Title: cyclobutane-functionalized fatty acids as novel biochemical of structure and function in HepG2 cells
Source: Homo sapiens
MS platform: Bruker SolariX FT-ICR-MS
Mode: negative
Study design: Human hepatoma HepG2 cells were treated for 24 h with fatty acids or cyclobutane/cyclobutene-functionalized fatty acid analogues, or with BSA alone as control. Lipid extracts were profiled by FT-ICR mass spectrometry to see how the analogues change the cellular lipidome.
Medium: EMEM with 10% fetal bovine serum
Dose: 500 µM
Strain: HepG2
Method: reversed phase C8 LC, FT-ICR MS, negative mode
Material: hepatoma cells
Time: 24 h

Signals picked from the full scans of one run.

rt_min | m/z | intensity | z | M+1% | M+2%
29.34 | 1015.743 | 5.3e5 | 1 | 83 | 36
29.40 | 1005.781 | 1.9e5 | - | - | -
29.43 | 979.768 | 9.3e5 | 1 | 70 | -
29.45 | 1006.785 | 1.5e5 | - | - | -
29.46 | 981.813 | 1.8e5 | - | - | -
29.49 | 981.783 | 2.6e6 | 1 | 67 | 29
29.49 | 327.287 | 1.7e5 | 3 | 62 | -
29.51 | 958.782 | 1.5e5 | - | - | -
29.52 | 955.769 | 1.8e6 | 1 | 71 | 23
29.57 | 1041.755 | 1.2e6 | 1 | 70 | 37
29.57 | 955.741 | 1.4e5 | - | - | -
29.63 | 976.582 | 2.2e5 | 1 | 76 | -
29.70 | 1007.766 | 5.2e5 | - | - | -
29.70 | 1024.786 | 2.4e5 | - | - | -
29.73 | 1007.797 | 7.0e6 | 1 | 68 | 26
29.73 | 335.959 | 4.2e5 | 3 | 71 | -
29.75 | 1008.769 | 3.6e5 | 1 | 47 | -
29.79 | 1010.807 | 4.9e5 | - | - | -
29.81 | 1025.789 | 2.1e5 | - | - | -
29.84 | 983.799 | 4.7e5 | 1 | 63 | 31
29.85 | 1022.815 | 1.3e5 | - | - | -
29.90 | 1004.612 | 3.8e5 | - | - | -
29.90 | 1021.812 | 2.2e5 | - | - | -
29.95 | 1005.615 | 2.1e5 | - | - | -
29.98 | 982.786 | 1.4e5 | - | - | -
30.00 | 796.568 | 2.0e5 | - | - | -
30.10 | 772.558 | 2.8e5 | - | - | -
30.15 | 770.552 | 1.6e6 | 1 | 56 | -
30.15 | 747.549 | 3.2e5 | - | - | -
30.22 | 1032.641 | 1.3e5 | - | - | -
30.24 | 778.531 | 1.6e5 | - | - | -
30.31 | 814.540 | 1.5e5 | - | - | -
30.39 | 768.536 | 1.4e5 | - | - | -
30.45 | 1024.786 | 1.6e5 | - | - | -
30.52 | 749.565 | 1.4e5 | - | - | -
30.63 | 748.552 | 1.6e5 | - | - | -
30.84 | 827.083 | 1.6e5 | - | - | -
31.37 | 804.558 | 2.4e5 | - | - | -
31.73 | 774.511 | 2.0e5 | - | - | -
31.95 | 748.552 | 1.7e5 | - | - | -
32.21 | 829.559 | 1.4e5 | - | - | -
32.28 | 793.516 | 1.3e5 | - | - | -
32.54 | 814.540 | 1.4e5 | - | - | -
32.72 | 793.516 | 1.4e5 | - | - | -
33.07 | 776.526 | 1.1e6 | - | - | -
33.13 | 827.085 | 1.5e5 | - | - | -
33.19 | 794.551 | 1.3e5 | - | - | -
33.21 | 774.511 | 1.6e5 | - | - | -
33.22 | 751.515 | 1.4e5 | - | - | -
33.49 | 750.568 | 1.4e5 | - | - | -
33.58 | 793.516 | 1.8e5 | - | - | -
33.92 | 750.568 | 1.4e5 | - | - | -
33.97 | 777.530 | 5.7e5 | - | - | -
34.03 | 827.084 | 1.3e5 | - | - | -
34.04 | 750.512 | 2.6e5 | - | - | -
34.07 | 778.531 | 2.1e5 | - | - | -
34.28 | 774.511 | 1.4e5 | - | - | -
34.49 | 805.560 | 1.4e5 | - | - | -
34.70 | 671.068 | 1.3e5 | - | - | -
35.91 | 827.084 | 1.3e5 | - | - | -
35.97 | 793.516 | 1.7e5 | - | - | -
36.09 | 803.544 | 3.7e5 | - | - | -
36.43 | 750.568 | 1.3e5 | - | - | -
36.46 | 806.572 | 1.4e5 | - | - | -
37.12 | 750.568 | 1.8e5 | - | - | -
37.44 | 806.573 | 1.4e5 | - | - | -
37.45 | 671.068 | 1.3e5 | - | - | -
37.48 | 793.516 | 1.5e5 | - | - | -
37.91 | 844.511 | 1.5e5 | - | - | -
38.11 | 1422.887 | 1.4e5 | - | - | -
38.20 | 1421.885 | 1.4e5 | - | - | -
38.30 | 1396.874 | 1.6e5 | - | - | -
38.45 | 671.068 | 1.4e5 | - | - | -
38.48 | 1422.889 | 1.6e5 | - | - | -
38.59 | 1396.875 | 1.7e5 | - | - | -
38.75 | 1395.871 | 1.6e5 | - | - | -
38.84 | 1396.875 | 1.8e5 | - | - | -
38.90 | 1369.861 | 1.9e5 | - | - | -
39.02 | 1370.864 | 1.4e5 | - | - | -
39.32 | 671.068 | 1.4e5 | - | - | -
39.41 | 751.515 | 1.5e5 | - | - | -
39.81 | 854.570 | 1.4e5 | - | - | -
40.01 | 671.068 | 1.6e5 | - | - | -
40.15 | 747.549 | 2.0e5 | - | - | -
40.27 | 778.532 | 1.5e5 | - | - | -
40.35 | 1398.891 | 1.4e5 | - | - | -
40.42 | 1425.905 | 1.4e5 | - | - | -
40.42 | 854.568 | 1.4e5 | - | - | -
40.48 | 1450.917 | 1.6e5 | - | - | -
40.92 | 1449.915 | 1.7e5 | - | - | -
40.95 | 1424.904 | 2.9e5 | - | - | -
41.22 | 1425.906 | 1.8e5 | - | - | -
41.22 | 1450.919 | 1.6e5 | - | - | -
41.29 | 844.510 | 1.4e5 | - | - | -
41.42 | 854.569 | 1.9e5 | - | - | -
41.44 | 1397.887 | 4.1e5 | - | - | -
41.54 | 750.568 | 2.0e5 | - | - | -
41.56 | 1423.901 | 3.1e5 | - | - | -
41.75 | 778.531 | 1.3e5 | - | - | -
41.77 | 1398.891 | 3.4e5 | 1 | 57 | -
41.84 | 1425.906 | 1.5e5 | - | - | -
41.92 | 844.510 | 1.3e5 | - | - | -
42.14 | 1372.879 | 2.1e5 | - | - | -
42.17 | 671.068 | 1.5e5 | - | - | -
42.38 | 827.084 | 1.6e5 | - | - | -
42.52 | 1371.875 | 2.4e5 | - | - | -
42.70 | 857.653 | 1.5e5 | - | - | -
42.74 | 1424.903 | 1.5e5 | - | - | -
42.86 | 854.569 | 1.5e5 | - | - | -
43.02 | 1399.894 | 1.5e5 | - | - | -
43.38 | 1451.928 | 1.6e5 | - | - | -
43.44 | 1452.932 | 1.4e5 | - | - | -
43.56 | 844.511 | 1.5e5 | - | - | -
43.68 | 671.068 | 1.4e5 | - | - | -
43.77 | 1399.900 | 1.4e5 | - | - | -
44.00 | 827.084 | 1.4e5 | - | - | -
44.15 | 1451.931 | 2.2e5 | - | - | -
44.18 | 981.099 | 1.3e5 | - | - | -
44.44 | 1452.934 | 1.9e5 | - | - | -
44.52 | 671.068 | 1.4e5 | - | - | -
44.61 | 1425.916 | 3.7e5 | - | - | -
44.76 | 1426.919 | 3.3e5 | - | - | -
45.07 | 878.568 | 1.4e5 | - | - | -
45.26 | 1427.921 | 1.9e5 | - | - | -
45.28 | 854.569 | 1.6e5 | - | - | -
45.55 | 827.084 | 1.5e5 | - | - | -
45.65 | 807.576 | 1.6e5 | - | - | -
45.68 | 1400.907 | 2.8e5 | - | - | -
45.74 | 1401.910 | 1.7e5 | - | - | -
45.76 | 1452.935 | 1.3e5 | - | - | -
45.82 | 1451.931 | 1.7e5 | - | - | -
45.86 | 1399.904 | 3.3e5 | - | - | -
46.12 | 1427.925 | 1.7e5 | - | - | -
46.18 | 807.575 | 1.6e5 | - | - | -
47.25 | 671.068 | 1.5e5 | - | - | -
47.44 | 1400.907 | 1.4e5 | - | - | -
47.71 | 1399.905 | 2.1e5 | - | - | -
47.74 | 671.068 | 1.6e5 | - | - | -
47.77 | 827.085 | 1.7e5 | - | - | -
48.09 | 671.069 | 1.8e5 | - | - | -
48.09 | 807.575 | 1.5e5 | - | - | -
48.65 | 832.586 | 1.3e5 | - | - | -
48.70 | 879.571 | 1.4e5 | - | - | -
48.73 | 1399.903 | 1.5e5 | - | - | -
48.76 | 857.653 | 1.3e5 | - | - | -
48.92 | 855.573 | 1.3e5 | - | - | -
49.54 | 750.512 | 1.5e5 | - | - | -
49.67 | 857.653 | 1.3e5 | - | - | -
49.82 | 1428.931 | 1.5e5 | - | - | -
49.93 | 1427.928 | 1.7e5 | - | - | -
50.05 | 857.652 | 1.4e5 | - | - | -
50.33 | 1428.934 | 1.5e5 | - | - | -
50.54 | 855.573 | 1.4e5 | - | - | -
50.72 | 981.099 | 1.3e5 | - | - | -
50.90 | 1453.947 | 1.6e5 | - | - | -
50.90 | 1429.941 | 1.3e5 | - | - | -
51.00 | 1427.930 | 2.5e5 | - | - | -
51.12 | 1428.934 | 2.2e5 | - | - | -
51.20 | 844.510 | 2.4e5 | - | - | -
51.24 | 878.568 | 2.9e5 | - | - | -
51.24 | 870.525 | 2.6e5 | - | - | -
51.25 | 776.526 | 1.2e6 | 1 | 49 | -
51.25 | 803.544 | 5.5e5 | - | - | -
51.25 | 858.656 | 1.7e5 | - | - | -
51.27 | 833.590 | 2.7e5 | - | - | -
51.27 | 896.539 | 2.3e5 | - | - | -
51.28 | 829.559 | 7.5e5 | 1 | 24 | 16
51.30 | 750.512 | 2.8e5 | 1 | 52 | -
51.30 | 874.556 | 1.8e5 | - | - | -
51.31 | 808.579 | 2.0e5 | - | - | -
51.33 | 802.541 | 1.1e6 | - | - | -
51.34 | 805.560 | 2.8e5 | - | - | -
51.37 | 778.530 | 2.1e5 | - | - | -
51.39 | 854.569 | 5.0e5 | - | - | -
51.39 | 858.600 | 1.5e5 | - | - | -
51.40 | 804.558 | 4.8e5 | - | - | -
51.40 | 879.571 | 1.9e5 | - | - | -
51.42 | 790.542 | 1.4e5 | - | - | -
51.43 | 828.556 | 1.3e6 | - | - | -
51.43 | 749.565 | 8.1e5 | 1 | 53 | -
51.43 | 806.553 | 1.5e5 | - | - | -
51.45 | 855.573 | 2.6e5 | - | - | -
51.45 | 827.084 | 2.2e5 | - | - | -
51.46 | 830.574 | 1.5e5 | - | - | -
51.49 | 832.587 | 5.0e5 | - | - | -
51.49 | 981.100 | 1.8e5 | - | - | -
51.51 | 830.559 | 1.7e5 | - | - | -
51.52 | 807.576 | 7.0e5 | - | - | -
51.52 | 831.639 | 1.4e5 | - | - | -
51.54 | 857.653 | 3.0e5 | - | - | -
51.58 | 806.572 | 1.2e6 | - | - | -
51.61 | 747.549 | 2.1e5 | - | - | -
51.75 | 671.068 | 2.0e5 | - | - | -
51.91 | 194.927 | 2.0e5 | - | - | -
55.37 | 827.083 | 1.7e5 | - | - | -
57.50 | 981.099 | 1.4e5 | - | - | -
59.67 | 981.099 | 1.6e5 | - | - | -
